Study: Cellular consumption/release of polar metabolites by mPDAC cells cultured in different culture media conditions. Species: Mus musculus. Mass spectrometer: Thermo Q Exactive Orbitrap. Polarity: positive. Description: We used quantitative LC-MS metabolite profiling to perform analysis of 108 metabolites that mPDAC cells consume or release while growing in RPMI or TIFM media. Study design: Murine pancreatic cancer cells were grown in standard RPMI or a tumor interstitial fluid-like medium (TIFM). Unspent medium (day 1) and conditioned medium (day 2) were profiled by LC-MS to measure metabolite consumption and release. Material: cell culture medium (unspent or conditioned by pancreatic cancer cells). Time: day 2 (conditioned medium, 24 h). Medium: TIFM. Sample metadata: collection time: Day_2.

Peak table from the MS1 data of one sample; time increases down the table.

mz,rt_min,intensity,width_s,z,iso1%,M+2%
173.118,12.89,8.0e4,43,-,-,-
278.026,12.89,6.2e4,18,-,-,-
299.995,12.89,5.9e4,13,-,-,-
133.091,12.91,5.1e5,16,-,-,-
252.145,12.91,7.8e4,41,-,-,-
240.171,12.91,7.7e4,43,-,-,-
180.045,12.91,7.2e4,52,-,-,-
186.113,12.91,6.5e4,21,-,-,-
215.103,12.91,5.5e4,23,-,-,-
680.481,12.91,5.3e4,21,-,-,-
318.301,12.91,5.3e4,18,-,-,-
451.008,12.91,4.6e4,10,-,-,-
256.175,12.91,4.6e4,19,-,-,-
250.890,12.91,4.5e4,32,-,-,-
330.203,12.91,4.5e4,43,-,-,-
252.973,12.91,4.4e4,13,-,-,-
319.039,12.91,4.3e4,11,-,-,-
165.114,12.93,1.6e5,224,-,-,-
161.097,12.93,1.3e5,64,-,-,-
133.086,12.93,1.1e5,17,-,-,-
133.108,12.93,1.1e5,6,-,-,-
133.078,12.93,8.9e4,5,-,-,-
279.160,12.93,8.9e4,15,-,-,-
139.051,12.93,7.2e4,192,-,-,-
523.467,12.93,5.7e4,30,-,-,-
245.196,12.93,5.5e4,12,-,-,-
70.065,12.95,8.0e5,7,-,-,-
241.155,12.95,4.2e5,330,-,-,-
339.346,12.95,3.7e5,250,1,14,-
133.090,12.95,2.4e5,16,-,-,-
415.212,12.95,1.8e5,46,-,-,-
138.120,12.95,1.7e5,7,-,-,-
130.108,12.95,1.2e5,37,-,-,-
160.097,12.95,1.2e5,29,-,-,-
336.327,12.95,1.0e5,36,-,-,-
638.037,12.95,9.5e4,26,-,-,-
195.089,12.95,9.0e4,35,-,-,-
271.168,12.95,7.6e4,12,-,-,-
369.077,12.95,7.5e4,10,-,-,-
164.092,12.95,7.0e4,58,-,-,-
215.095,12.95,6.4e4,38,-,-,-
214.181,12.95,5.8e4,38,-,-,-
171.138,12.95,5.7e4,17,-,-,-
138.067,12.95,5.3e4,15,-,-,-
424.011,12.95,4.9e4,7,-,-,-
140.082,12.95,4.1e4,11,-,-,-
227.562,12.95,4.1e4,10,-,-,-
117.074,12.97,5.1e5,22,1,9,-
155.080,12.97,2.4e5,16,-,-,-
159.509,12.97,1.1e5,8,-,-,-
149.024,12.97,1.0e5,17,-,-,-
391.071,12.97,7.9e4,7,-,-,-
116.067,12.97,7.9e4,8,-,-,-
138.123,12.97,6.8e4,11,-,-,-
234.186,12.97,6.5e4,54,-,-,-
212.150,12.97,6.5e4,42,-,-,-
156.139,12.97,6.4e4,26,-,-,-
523.458,12.97,5.6e4,20,-,-,-
246.207,12.97,5.2e4,61,-,-,-
238.156,12.97,4.9e4,31,-,-,-
347.107,12.97,4.8e4,11,-,-,-
139.121,12.97,4.6e4,18,-,-,-
149.338,12.97,4.6e4,20,-,-,-
216.124,12.97,4.6e4,24,-,-,-
365.208,12.97,4.4e4,8,-,-,-
133.103,12.99,7.7e5,23,-,-,-
133.102,12.99,5.0e5,17,-,-,-
210.090,12.99,4.9e5,16,-,-,-
180.160,12.99,2.3e5,328,-,-,-
211.075,12.99,1.6e5,22,-,-,-
159.506,12.99,1.3e5,24,-,-,-
133.075,12.99,1.0e5,13,-,-,-
275.039,12.99,8.2e4,16,-,-,-
185.129,12.99,7.9e4,55,-,-,-
120.084,12.99,7.8e4,18,-,-,-
114.092,12.99,6.3e4,30,-,-,-
300.202,12.99,6.1e4,76,-,-,-
85.051,12.99,5.9e4,24,-,-,-
184.134,12.99,5.6e4,11,-,-,-
309.152,12.99,5.5e4,8,-,-,-
350.412,12.99,5.3e4,8,-,-,-
135.085,13.01,6.9e5,13,-,-,-
344.186,13.01,2.2e5,12,-,-,-
139.018,13.01,1.7e5,156,-,-,-
178.123,13.01,1.4e5,216,-,-,-
433.242,13.01,9.9e4,26,-,-,-
163.108,13.01,8.3e4,84,-,-,-
224.129,13.01,7.7e4,41,-,-,-
662.502,13.01,6.7e4,23,-,-,-
200.129,13.01,6.1e4,149,-,-,-
350.416,13.01,5.5e4,28,-,-,-
278.249,13.01,5.1e4,21,-,-,-
192.272,13.01,4.7e4,30,-,-,-
146.713,13.01,4.6e4,18,-,-,-
294.445,13.01,4.3e4,15,-,-,-
92.482,13.01,4.3e4,31,-,-,-
70.065,13.03,8.3e5,10,1,5,-
120.104,13.03,7.6e5,12,-,-,-
265.188,13.03,2.8e5,8,-,-,-
277.200,13.03,2.6e5,332,-,-,-
